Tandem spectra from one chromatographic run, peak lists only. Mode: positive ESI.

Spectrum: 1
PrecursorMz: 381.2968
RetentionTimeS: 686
productMz: [161.0631,188.9874,295.1938,296.2047,297.2314,313.2023,314.2093,315.2368,331.2160,332.2202,333.2304,349.2240,360.2477,361.2512]
RelativeIntensity: [9,10,73,18,15,100,19,10,71,28,13,12,17,9]

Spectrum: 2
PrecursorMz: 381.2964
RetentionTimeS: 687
productMz: [163.0719,195.0635,279.2102,295.1935,296.1986,313.2029,314.2103,316.2292,331.2154,332.2188,333.2166,337.2003,349.2266,360.2433]
RelativeIntensity: [13,21,13,99,23,100,26,16,66,24,17,12,15,39]

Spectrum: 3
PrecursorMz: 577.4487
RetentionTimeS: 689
productMz: [295.1386,319.2004,321.2057,322.2170,337.2014,339.2206,340.2233,341.2306,357.2281,358.2337,385.1630,394.2148,426.1320,492.2042]
RelativeIntensity: [14,21,72,27,30,100,49,14,18,19,17,14,14,14]

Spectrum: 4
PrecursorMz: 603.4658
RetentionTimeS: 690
productMz: [303.2137,319.1921,320.2062,321.2097,322.2114,323.2191,323.2446,325.2106,337.2025,338.2062,339.2199,340.2238,357.2300,358.2333]
RelativeIntensity: [2,8,3,65,17,5,3,4,14,5,100,19,23,4]

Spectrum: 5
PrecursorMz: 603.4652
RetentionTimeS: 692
productMz: [321.2097,322.2119,337.2094,339.2205,340.2236,341.2253,357.2304,358.2340]
RelativeIntensity: [53,14,2,100,20,3,23,4]

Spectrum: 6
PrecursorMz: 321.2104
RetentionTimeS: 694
productMz: [93.0722,97.9655,108.0911,121.0995,135.1146,149.1302,163.1490,177.1613,204.0705,212.1059,219.0694,247.2419,265.2466,321.2095]
RelativeIntensity: [24,27,18,28,29,29,30,24,20,19,18,27,25,100]

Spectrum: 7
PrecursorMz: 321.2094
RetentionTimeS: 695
productMz: [107.0839,109.0982,110.9750,119.0188,135.1152,149.1313,153.1282,163.1471,179.1353,211.1376,247.2454,265.1428,265.2571,321.2089]
RelativeIntensity: [25,15,18,17,19,24,25,25,15,23,16,18,19,100]

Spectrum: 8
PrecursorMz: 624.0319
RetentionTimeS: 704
productMz: [291.9312,393.9702,413.9791,455.9843,475.9948,477.9878,540.0047,541.0061,558.0153,622.0289,624.0360]
RelativeIntensity: [2,3,3,2,2,4,11,3,6,100,3]

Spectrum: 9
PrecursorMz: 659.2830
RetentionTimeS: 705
productMz: [275.1057,321.2078,325.2644,327.1552,336.1772,361.1113,411.7930,422.0334,425.0643,454.9936,478.6898,585.1373,641.2662,659.2835]
RelativeIntensity: [6,7,8,7,7,6,6,6,6,6,7,6,6,100]

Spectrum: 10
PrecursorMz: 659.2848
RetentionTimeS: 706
productMz: [173.9917,189.0829,270.0848,321.7134,327.2265,382.4176,391.1620,471.7697,478.3240,488.7484,521.1089,583.2708,637.6325,659.2838]
RelativeIntensity: [7,7,7,7,7,7,11,7,9,7,8,9,7,100]

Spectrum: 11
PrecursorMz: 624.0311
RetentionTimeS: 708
productMz: [393.9705,413.9752,455.9894,475.9962,477.9892,540.0049,558.0184,622.0284,624.0317]
RelativeIntensity: [4,2,4,3,5,14,3,100,4]

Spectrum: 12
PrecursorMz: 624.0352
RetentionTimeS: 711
productMz: [393.9716,413.9689,455.9901,475.9922,477.9903,540.0064,558.0138,622.0300,624.0311]
RelativeIntensity: [4,3,2,2,5,12,5,100,3]

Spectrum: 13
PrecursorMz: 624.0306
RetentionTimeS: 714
productMz: [331.9514,393.9699,455.9901,475.9966,477.9917,540.0070,558.0146,622.0292,624.0308]
RelativeIntensity: [2,3,5,4,5,11,3,100,4]

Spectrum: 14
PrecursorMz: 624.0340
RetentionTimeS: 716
productMz: [331.9523,393.9723,455.9859,475.9986,477.9923,540.0031,558.0163,622.0295,624.0330]
RelativeIntensity: [2,5,4,3,7,15,4,100,3]

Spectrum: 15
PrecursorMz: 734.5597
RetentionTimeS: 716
productMz: [147.1199,162.1354,163.0185,184.0734,185.0744,301.0972,326.0439,400.2639,430.4403,484.9634,560.3761,610.6460,695.5602,734.5655]
RelativeIntensity: [10,9,9,100,21,9,8,10,10,8,8,8,8,12]

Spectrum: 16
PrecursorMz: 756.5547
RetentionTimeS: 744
productMz: [125.0002,146.9801,184.0726,185.0778,231.0018,233.0694,388.7811,432.7107,481.1715,502.3397,666.2466,674.3208,754.5844,756.5589]
RelativeIntensity: [5,3,100,6,3,4,4,3,5,3,3,3,3,76]

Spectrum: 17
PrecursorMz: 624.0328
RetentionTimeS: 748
productMz: [331.9520,351.9640,393.9698,413.9742,415.9764,455.9843,475.9917,477.9881,540.0038,541.0096,558.0182,622.0301,624.0331]
RelativeIntensity: [2,2,3,2,2,3,3,7,11,3,4,100,4]

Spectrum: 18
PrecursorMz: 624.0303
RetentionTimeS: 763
productMz: [289.9456,393.9722,395.9655,455.9879,475.9958,477.9914,540.0066,541.0087,558.0176,622.0294,624.0367]
RelativeIntensity: [2,4,2,3,3,5,10,3,5,100,2]

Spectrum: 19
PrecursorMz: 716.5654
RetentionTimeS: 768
productMz: [184.0726,252.2679,253.2656,264.2686,265.2724,272.2554,282.2763,506.4846,518.4916,519.4881,520.5203,521.5121,536.5030,698.5375]
RelativeIntensity: [32,26,10,100,12,14,10,15,25,10,13,8,19,10]

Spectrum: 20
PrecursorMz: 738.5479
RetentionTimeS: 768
productMz: [60.9199,184.0742,185.0754,198.1408,211.8857,213.1652,272.0741,311.2552,538.5142,551.4933,624.4099,632.5074,735.5676,738.5494]
RelativeIntensity: [11,100,12,11,12,12,11,11,12,15,13,14,16,98]

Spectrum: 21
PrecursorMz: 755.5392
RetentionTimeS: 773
productMz: [126.0147,146.9834,184.0730,185.0710,229.2022,245.2190,262.2578,263.2245,414.8968,602.5875,612.8956,693.4533,725.5485,752.5019]
RelativeIntensity: [7,8,100,6,6,6,6,6,7,6,7,9,10,7]

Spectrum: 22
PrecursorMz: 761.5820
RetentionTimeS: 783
productMz: [105.0677,125.0003,184.0729,185.0745,186.0774,339.2791,340.2920,354.2777,385.2702,599.5086,617.5844,623.5022,624.5026,758.5759]
RelativeIntensity: [3,4,100,17,7,4,3,3,3,4,3,26,6,5]

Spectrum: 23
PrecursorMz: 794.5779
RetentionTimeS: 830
productMz: [117.0663,167.9830,184.0721,186.0778,341.2992,611.4857,629.5351,651.5285,652.5349,653.5510,654.5494,669.5496,792.5679,794.5756]
RelativeIntensity: [12,15,100,14,12,12,14,29,17,59,20,16,15,38]

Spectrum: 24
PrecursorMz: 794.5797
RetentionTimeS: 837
productMz: [120.9622,164.0095,184.0715,341.3085,457.2249,481.3982,629.5533,650.5216,651.5197,652.4127,652.5248,653.5481,792.5424,794.5795]
RelativeIntensity: [20,22,100,13,13,14,13,15,17,13,35,23,15,21]

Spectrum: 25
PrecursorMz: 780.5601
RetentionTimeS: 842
productMz: [184.0733,289.2873,355.2960,387.2892,465.2226,575.5016,597.4827,637.5671,638.5525,639.5643,641.5746,721.4778,723.4693,777.5512]
RelativeIntensity: [100,6,6,10,8,8,8,9,8,16,10,7,6,10]

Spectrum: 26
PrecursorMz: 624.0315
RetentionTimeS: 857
productMz: [289.9416,290.9291,351.9617,353.9529,393.9682,413.9736,415.9773,455.9852,475.9958,477.9861,540.0050,558.0161,622.0286,624.0312]
RelativeIntensity: [2,2,3,2,3,3,3,5,4,4,12,9,100,5]

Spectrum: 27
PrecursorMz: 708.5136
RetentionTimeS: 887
productMz: [307.1119,383.1375,439.1992,495.2643,496.2632,551.3262,552.3290,607.3878,607.4907,608.3922,643.5331,663.4504,664.4431,665.4549]
RelativeIntensity: [15,12,23,76,27,93,28,100,12,52,17,71,39,23]

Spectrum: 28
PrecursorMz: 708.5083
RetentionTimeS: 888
productMz: [383.1398,439.2027,495.2652,496.2688,497.2775,551.3264,552.3324,607.3906,608.3968,663.4557,664.4561,665.4473,706.1304,708.5112]
RelativeIntensity: [10,29,100,29,12,97,34,84,57,74,31,20,7,13]

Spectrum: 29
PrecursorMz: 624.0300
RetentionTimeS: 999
productMz: [331.9527,393.9729,415.9712,455.9888,475.9924,477.9919,540.0051,558.0186,622.0287,624.0298]
RelativeIntensity: [2,2,2,2,3,5,12,5,100,3]

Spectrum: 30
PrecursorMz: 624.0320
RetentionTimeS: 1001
productMz: [331.9543,393.9710,413.9752,415.9735,455.9839,475.9951,477.9904,540.0031,558.0137,622.0291,624.0319]
RelativeIntensity: [3,4,2,4,2,3,5,15,4,100,2]

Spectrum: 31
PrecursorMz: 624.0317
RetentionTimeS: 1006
productMz: [393.9746,413.9767,415.9750,455.9906,475.9967,477.9866,540.0063,558.0148,622.0287,624.0330]
RelativeIntensity: [4,2,4,2,3,5,15,4,100,2]

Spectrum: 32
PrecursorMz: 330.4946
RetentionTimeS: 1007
productMz: [144.8633,157.8933,172.8600,190.8734,200.8680,201.8871,202.8713,208.8867,219.8978,246.8609,247.8653,248.8570,264.8794,265.8725]
RelativeIntensity: [22,21,48,100,22,23,23,56,25,39,19,22,25,21]

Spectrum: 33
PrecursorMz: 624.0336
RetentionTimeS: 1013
productMz: [393.9697,413.9773,415.9722,455.9878,475.9924,477.9886,540.0060,541.0050,558.0153,622.0289,624.0360]
RelativeIntensity: [2,2,3,3,4,4,14,2,4,100,3]

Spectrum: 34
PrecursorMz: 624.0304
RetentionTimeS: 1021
productMz: [393.9711,455.9871,475.9927,477.9872,540.0035,558.0139,622.0289,624.0351]
RelativeIntensity: [2,3,3,5,13,4,100,3]

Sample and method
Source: Mus musculus
Mass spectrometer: maXis
Preparation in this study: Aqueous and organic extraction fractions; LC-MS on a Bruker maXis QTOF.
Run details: extract: aqueous
Dataset: Mouse dataset
Keywords: Mouse
